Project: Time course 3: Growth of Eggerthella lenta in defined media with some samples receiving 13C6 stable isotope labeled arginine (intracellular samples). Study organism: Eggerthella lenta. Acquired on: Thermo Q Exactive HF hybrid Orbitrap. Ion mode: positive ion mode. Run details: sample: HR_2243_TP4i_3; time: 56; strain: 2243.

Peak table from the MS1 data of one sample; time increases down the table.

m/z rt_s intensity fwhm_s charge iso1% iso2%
158.035 240 4.4e4 12 - - -
60.045 241 5.0e5 72 - - -
110.522 241 4.8e4 30 - - -
214.034 241 2.5e5 7 - - -
214.149 241 2.4e5 3 - - -
162.059 241 2.4e5 33 - - -
441.788 241 7.7e4 10 - - -
239.149 241 6.2e4 8 - - -
141.991 241 4.6e4 4 - - -
224.201 242 2.5e5 339 - - -
190.144 242 2.2e5 5 - - -
159.121 242 2.1e5 219 - - -
198.196 242 1.0e5 32 - - -
196.154 242 9.7e4 3 - - -
145.105 242 5.6e4 21 - - -
449.815 242 5.1e4 66 - - -
210.185 242 4.4e4 6 - - -
61.040 243 4.7e5 21 - - -
196.160 243 2.6e5 74 - - -
196.178 243 2.4e5 23 - - -
182.976 243 1.7e5 25 - - -
278.186 243 8.2e4 5 - - -
338.342 243 7.7e4 13 - - -
313.144 243 5.0e4 61 - - -
214.204 243 4.6e4 6 - - -
214.116 243 1.8e5 7 - - -
166.098 243 1.3e5 108 - - -
136.022 243 6.4e4 33 - - -
140.967 243 5.5e4 15 - - -
97.965 243 4.7e4 9 - - -
214.972 244 1.5e5 5 - - -
213.213 244 1.5e5 4 - - -
99.014 244 6.1e4 8 - - -
183.001 244 4.6e4 24 - - -
494.812 244 4.3e4 12 - - -
436.819 244 4.2e4 6 - - -
214.146 244 3.0e5 14 - - -
196.219 244 7.3e4 20 - - -
100.077 245 5.5e4 10 - - -
115.964 246 9.4e4 23 - - -
196.156 246 8.3e4 7 - - -
214.050 246 6.7e4 4 - - -
141.929 246 4.9e4 7 - - -
214.119 247 1.1e5 4 - - -
214.054 247 7.3e4 11 - - -
193.106 247 4.8e4 21 - - -
214.153 247 4.8e4 8 - - -
198.196 248 1.1e5 9 - - -
196.097 248 6.2e4 10 - - -
132.066 248 4.3e4 27 - - -
214.059 248 1.3e5 17 - - -
260.259 248 8.0e4 15 - - -
99.969 248 4.7e4 5 - - -
170.154 248 4.3e4 11 - - -
214.071 249 3.5e5 4 - - -
141.948 249 7.0e4 5 - - -
182.969 249 5.2e4 5 - - -
198.177 250 2.8e5 11 - - -
192.102 250 2.6e5 197 - - -
214.032 250 3.2e5 11 1 12 -
177.877 250 2.2e5 9 - - -
142.004 250 1.7e5 11 - - -
141.967 250 1.4e5 7 - - -
141.927 250 6.9e4 14 - - -
75.094 250 6.0e4 7 - - -
77.039 251 6.0e5 10 - - -
239.176 251 5.5e5 8 1 17 -
331.205 251 3.7e5 20 - - -
141.953 251 1.7e5 14 - - -
151.090 251 1.3e5 5 - - -
197.168 251 9.8e4 11 - - -
247.040 251 5.1e4 4 - - -
152.093 252 5.0e5 5 - - -
259.931 252 1.1e5 8 - - -
257.933 252 1.0e5 8 - - -
362.836 253 2.3e5 9 1 17 100
321.810 253 9.2e4 9 - - -
398.755 253 7.6e4 5 - - -
214.049 253 7.5e4 11 - - -
141.991 253 7.1e4 5 - - -
99.969 253 4.7e4 2 - - -
175.879 253 2.4e5 8 - - -
323.808 253 1.0e5 10 - - -
214.910 253 9.4e4 7 - - -
332.209 253 8.0e4 10 - - -
220.904 253 6.5e4 7 - - -
196.222 253 5.7e4 8 - - -
124.112 253 5.1e4 13 - - -
339.821 253 4.5e4 6 - - -
396.758 253 4.4e4 5 - - -
214.112 254 2.4e5 11 - - -
278.186 254 4.4e4 5 - - -
60.058 254 4.2e4 7 - - -
214.149 255 2.9e5 15 - - -
215.104 255 1.1e5 12 - - -
144.963 255 5.3e4 11 - - -
97.973 255 5.2e4 6 - - -
152.048 255 5.0e4 18 - - -
225.205 255 5.0e4 8 - - -
214.204 255 4.5e4 20 - - -
211.200 255 4.4e4 12 - - -
214.029 256 2.0e5 5 - - -
141.953 256 2.0e5 12 - - -
195.123 256 1.0e5 51 - - -
198.196 256 9.7e4 18 - - -
196.153 256 8.8e4 9 - - -
239.149 256 7.9e4 44 - - -
300.202 256 6.8e4 18 - - -
183.030 256 6.6e4 19 - - -
99.014 256 5.2e4 7 - - -
142.991 257 2.3e5 45 - - -
182.976 257 1.8e5 17 - - -
214.119 257 1.1e5 3 - - -
144.988 257 6.6e4 14 - - -
209.946 257 5.6e4 31 - - -
87.092 257 6.2e5 48 - - -
135.103 257 3.8e5 5 - - -
115.964 257 1.1e5 8 - - -
182.976 258 2.0e5 15 - - -
214.066 258 1.9e5 11 - - -
69.045 258 5.3e4 11 - - -
99.969 258 5.0e4 6 - - -
210.185 258 4.4e4 7 - - -
145.097 258 4.3e4 30 - - -
196.152 259 6.1e4 5 - - -
214.124 260 8.4e4 17 - - -
99.013 260 4.6e4 6 - - -
152.071 261 5.9e4 5 - - -
159.027 261 4.4e4 22 - - -
109.076 261 4.4e4 8 - - -
114.091 261 4.6e5 141 - - -
141.990 261 6.7e4 4 - - -
60.057 261 5.3e4 7 - - -
196.184 262 1.1e5 31 - - -
197.168 262 1.0e5 19 - - -
182.998 262 9.9e4 21 - - -
237.232 262 9.6e4 11 - - -
154.123 262 5.1e4 14 - - -
97.965 262 5.1e4 11 - - -
214.029 262 2.0e5 2 1 20 -
77.039 263 6.3e5 8 1 9 -
96.961 263 1.3e5 17 - - -
215.105 263 1.1e5 13 - - -
213.207 263 1.0e5 4 - - -
214.977 263 9.7e4 4 - - -
213.974 263 4.8e4 18 - - -
100.078 263 4.5e4 5 - - -
214.033 263 3.5e5 9 1 11 -
142.004 263 1.7e5 15 - - -
104.107 263 9.2e4 7 - - -
141.928 263 8.1e4 7 - - -
214.144 264 2.2e5 6 - - -
144.988 264 6.5e4 18 - - -
196.117 264 5.9e4 4 - - -
196.218 264 5.8e4 2 - - -
198.177 264 2.7e5 4 - - -
106.050 264 5.5e4 33 - - -
60.058 266 5.3e4 8 - - -
140.967 266 8.4e4 16 - - -
209.946 266 7.2e4 69 - - -
214.052 266 7.0e4 10 - - -
214.131 266 6.9e4 16 - - -
141.989 267 7.7e4 12 - - -
74.093 267 5.5e4 6 - - -
142.000 267 4.5e4 2 - - -
202.054 267 4.3e4 9 - - -
141.953 268 2.3e5 3 - - -
101.107 268 1.7e5 22 - - -
441.789 268 1.3e5 6 2 75 -
196.153 268 7.3e4 15 - - -
99.014 268 5.8e4 8 - - -
114.935 268 5.4e4 10 - - -
146.097 268 4.6e4 5 - - -
337.121 268 4.5e4 28 - - -
77.039 269 6.5e5 10 - - -
61.040 269 4.3e5 67 - - -
214.029 269 2.9e5 11 - - -
112.956 269 2.9e5 50 - - -
196.162 269 2.3e5 6 - - -
141.967 269 2.1e5 3 - - -
96.972 269 2.0e5 25 - - -
230.248 269 8.3e4 72 - - -
94.065 269 8.2e4 11 - - -
197.001 269 8.1e4 16 - - -
182.938 269 6.3e4 8 - - -
181.170 269 6.0e4 16 - - -
214.204 269 5.6e4 18 - - -
227.175 269 5.2e4 15 - - -
432.823 269 5.2e4 44 - - -
313.929 269 4.8e4 9 - - -
97.973 269 4.8e4 9 - - -
184.134 269 4.6e4 47 - - -
99.969 269 4.6e4 9 - - -
177.980 269 4.6e4 41 - - -
176.960 269 4.4e4 21 - - -
73.076 269 2.2e5 104 - - -
144.989 270 6.4e4 13 - - -
394.353 270 4.6e4 14 - - -
215.105 270 1.1e5 7 - - -
214.060 270 1.1e5 5 - - -
226.090 271 1.3e5 10 - - -
197.168 271 1.2e5 22 - - -
115.964 271 9.0e4 13 - - -
244.867 271 8.3e4 49 - - -
145.170 271 4.3e4 14 - - -
60.058 271 6.2e4 4 - - -
198.177 272 2.8e5 9 - - -
141.952 272 2.6e5 5 - - -
214.067 272 2.4e5 7 - - -
141.969 272 8.5e4 4 - - -
141.990 272 8.0e4 15 - - -
99.014 272 7.2e4 5 - - -
137.065 272 5.4e4 4 - - -
304.902 272 5.1e4 55 - - -
210.185 272 4.7e4 7 - - -
71.971 272 4.4e4 68 - - -
169.977 272 9.8e4 26 - - -
196.221 272 8.0e4 24 - - -
183.031 272 7.8e4 21 - - -
306.902 272 6.9e4 17 - - -
155.974 272 6.3e4 38 - - -
434.822 272 5.6e4 21 - - -
218.154 272 5.5e4 15 - - -
431.824 272 5.2e4 11 - - -
139.996 273 7.5e4 69 - - -
437.796 273 5.0e4 6 - - -
215.151 273 4.4e4 12 - - -
424.363 274 4.9e4 8 - - -
77.039 274 6.8e5 7 - - -
286.892 274 2.6e5 62 - - -
196.161 274 2.0e5 4 - - -
97.965 274 5.7e4 5 - - -
72.081 275 6.8e5 2 - - -
194.118 275 5.2e4 58 - - -
130.159 275 4.1e5 32 1 12 -
289.889 275 4.1e5 57 - - -
214.112 275 2.9e5 4 - - -
196.180 275 2.3e5 9 - - -
182.993 275 2.1e5 25 - - -
114.956 275 1.5e5 28 - - -
96.961 275 1.3e5 13 - - -
215.104 275 1.2e5 11 - - -
142.956 275 1.1e5 64 - - -
111.055 275 1.0e5 60 - - -
137.988 275 8.7e4 55 - - -
183.003 275 7.2e4 5 - - -
435.820 275 6.0e4 39 - - -
275.277 275 4.8e4 5 - - -
309.895 275 4.3e4 38 - - -
363.790 275 4.2e4 17 - - -
192.160 276 3.4e5 7 - - -
125.071 276 3.1e5 47 - - -
154.086 276 1.2e5 6 - - -
317.190 276 7.1e4 19 - - -
214.978 276 7.0e4 8 - - -
248.863 276 5.2e4 27 - - -
208.170 276 4.2e4 2 - - -
182.998 277 1.2e5 12 - - -
184.989 277 1.0e5 17 - - -
214.060 277 7.9e4 10 - - -
213.207 277 7.1e4 11 - - -
113.071 277 6.9e4 18 - - -
99.014 277 6.8e4 3 - - -
74.094 277 6.3e4 11 - - -
880.635 277 4.7e4 3 - - -
188.129 277 4.4e4 14 - - -
214.109 278 3.8e5 10 - - -
60.058 278 7.8e4 10 - - -
115.964 278 7.4e4 2 - - -
140.967 278 6.7e4 4 - - -
218.091 278 5.7e4 30 - - -
161.973 278 4.8e4 58 - - -
105.070 279 2.8e5 6 - - -
141.953 279 2.4e5 8 - - -
142.991 279 1.9e5 31 - - -
197.168 279 1.1e5 16 - - -
197.001 279 7.9e4 27 - - -
183.001 279 6.5e4 10 - - -
99.014 279 6.1e4 6 - - -
198.160 279 4.7e4 22 - - -
217.098 280 6.4e4 16 - - -
219.048 280 6.0e4 44 - - -
258.886 280 5.8e4 30 - - -
274.274 281 2.1e5 26 - - -
141.964 281 2.0e5 28 - - -
538.723 281 1.3e5 35 - - -
246.243 281 1.1e5 26 - - -
326.920 282 2.6e5 60 - - -
329.919 282 2.0e5 58 - - -
74.098 282 1.5e5 2 - - -
97.971 282 1.3e5 2 - - -
215.105 282 1.3e5 17 - - -
198.196 282 1.0e5 7 - - -
184.990 282 9.7e4 24 - - -
328.121 282 7.7e4 5 - - -
140.967 282 7.0e4 4 - - -
182.969 282 6.1e4 8 - - -
214.211 282 4.5e4 4 - - -
651.680 282 4.2e4 25 - - -
246.862 282 5.6e5 60 - - -
285.894 282 5.5e5 59 - - -
303.904 282 1.2e5 53 - - -
115.964 282 9.4e4 10 - - -
214.129 282 8.2e4 7 - - -
198.112 282 6.3e4 5 - - -
407.824 282 5.7e4 10 - - -
404.816 282 5.4e4 33 - - -
77.039 283 6.3e5 4 - - -
182.191 283 1.9e5 25 - - -
213.207 283 9.4e4 4 - - -
214.055 283 8.4e4 6 - - -
133.960 283 4.8e4 5 - - -
218.084 283 4.4e4 3 - - -
233.122 283 6.4e4 31 - - -
392.793 285 1.4e5 47 - - -
197.167 285 9.6e4 4 - - -
111.985 285 6.0e4 10 - - -
112.018 285 4.9e4 7 - - -
288.892 285 3.2e5 59 - - -
141.952 285 2.6e5 20 - - -
182.976 285 2.4e5 46 - - -
182.978 285 2.1e5 39 - - -
364.798 285 1.3e5 52 - - -
134.081 285 1.2e5 10 - - -
332.912 285 9.1e4 48 - - -
196.120 285 8.1e4 27 - - -
182.941 285 7.5e4 22 - - -
165.114 285 6.3e4 13 - - -
228.232 285 5.9e4 15 - - -
159.027 285 5.6e4 31 - - -
198.160 285 5.0e4 7 - - -
137.999 285 4.7e4 3 - - -
394.353 285 4.5e4 13 - - -
97.973 285 4.4e4 5 - - -
182.995 286 2.5e5 67 - - -
158.973 286 1.5e5 61 - - -
157.170 286 1.2e5 12 - - -
198.196 286 1.0e5 10 - - -
399.359 286 5.7e4 3 - - -
114.066 287 4.0e5 6 - - -
100.932 287 3.1e5 78 - - -
96.961 287 1.8e5 20 - - -
98.972 287 1.7e5 56 - - -
118.943 287 8.0e4 8 - - -
182.998 287 7.6e4 27 - - -
224.989 287 6.8e4 24 - - -
106.050 287 6.2e4 11 - - -
194.118 287 5.7e4 7 - - -
357.824 287 5.6e4 61 - - -
322.286 287 5.2e4 30 - - -
462.146 287 4.8e4 13 - - -
175.119 287 4.8e4 22 - - -
124.112 287 4.8e4 6 - - -
186.957 287 4.4e4 7 - - -
214.064 287 1.3e5 11 - - -
214.123 287 7.9e4 13 - - -
141.989 288 6.3e4 5 - - -
198.174 288 5.5e4 4 - - -
198.177 288 2.9e5 15 - - -
264.873 288 2.2e5 60 - - -
137.046 288 1.1e5 5 - - -
197.168 288 9.9e4 10 - - -
196.153 288 8.4e4 13 - - -
99.948 288 5.6e4 30 - - -
99.969 288 4.5e4 21 - - -
167.093 289 2.2e5 6 - - -
182.973 289 9.1e4 41 - - -
141.970 289 6.9e4 13 - - -
183.001 289 6.0e4 16 - - -
149.130 289 4.9e4 6 - - -
201.976 290 6.8e4 11 - - -
206.067 290 4.7e4 7 - - -
112.076 290 4.3e4 12 - - -
214.112 290 2.2e5 12 - - -
291.885 290 1.7e5 50 - - -
143.963 290 1.6e5 46 - - -
116.143 290 1.3e5 48 - - -
405.824 290 8.5e4 37 - - -
60.058 290 7.4e4 5 - - -
182.970 290 6.9e4 7 - - -
160.108 290 6.5e4 6 - - -
196.187 290 6.4e4 21 - - -
168.096 290 5.8e4 6 - - -
146.097 290 5.4e4 14 - - -
223.054 290 4.8e4 4 - - -
214.033 291 3.6e5 24 1 11 -
218.212 291 2.3e5 16 - - -
104.071 291 1.8e5 5 - - -
268.104 291 1.6e5 4 - - -
141.928 291 9.0e4 15 - - -
234.115 291 7.3e4 36 - - -
140.967 291 6.6e4 11 - - -
97.965 291 6.1e4 17 - - -
213.207 291 6.0e4 3 - - -
106.050 291 6.0e4 27 - - -
505.750 291 5.6e4 56 - - -
218.091 291 4.7e4 28 - - -
142.000 291 4.6e4 21 - - -
71.972 291 4.2e4 43 - - -
215.105 291 1.2e5 9 - - -
